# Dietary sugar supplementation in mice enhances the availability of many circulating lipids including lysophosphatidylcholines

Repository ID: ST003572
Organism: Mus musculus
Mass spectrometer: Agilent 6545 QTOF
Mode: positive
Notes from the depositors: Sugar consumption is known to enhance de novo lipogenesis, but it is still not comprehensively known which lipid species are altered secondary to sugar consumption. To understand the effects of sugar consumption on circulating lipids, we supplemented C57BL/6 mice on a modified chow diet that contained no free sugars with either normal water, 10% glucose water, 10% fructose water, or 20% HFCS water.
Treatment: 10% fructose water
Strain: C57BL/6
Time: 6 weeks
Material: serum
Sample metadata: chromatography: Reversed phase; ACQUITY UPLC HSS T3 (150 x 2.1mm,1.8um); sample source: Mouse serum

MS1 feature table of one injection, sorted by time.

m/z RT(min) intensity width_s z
890.6 16.99 7.3e2 7 -
911.6 17.00 2.2e3 6 1
906.6 17.00 1.7e3 6 1
933.5 17.00 8.3e2 6 -
889.6 17.02 1.3e3 7 -
563.6 17.02 4.6e2 10 -
792.6 17.03 1.9e3 7 1
818.6 17.03 1.2e3 9 -
486.4 17.03 1.1e3 4 1
795.6 17.04 1.5e3 2 -
822.6 17.04 7.2e2 4 1
528.4 17.04 3.6e2 39 -
926.3 17.05 2.0e3 4 1
771.6 17.05 6.8e2 7 -
1199.8 17.05 4.1e2 4 1
788.6 17.05 4.0e2 3 -
924.3 17.05 2.3e3 5 1
346.3 17.05 1.0e3 7 -
597.5 17.05 8.8e2 5 1
265.3 17.05 8.3e2 7 -
509.5 17.05 6.5e2 5 -
686.6 17.05 5.1e2 5 -
719.6 17.05 4.8e2 9 -
1215.7 17.05 4.5e2 3 1
198.2 17.05 4.1e2 6 -
556.5 17.06 9.5e2 5 1
418.4 17.06 4.3e2 4 -
566.6 17.06 3.4e2 2 -
790.6 17.07 2.5e3 6 1
798.6 17.07 1.6e3 3 -
592.6 17.07 1.4e3 4 1
483.4 17.07 4.0e2 5 -
427.4 17.07 3.6e2 7 -
370.4 17.08 5.3e2 13 -
170.2 17.08 4.3e2 6 -
893.6 17.09 5.9e2 4 -
506.5 17.09 4.9e2 5 -
716.4 17.09 4.7e2 6 -
780.6 17.10 1.4e3 9 1
744.6 17.10 9.2e2 4 -
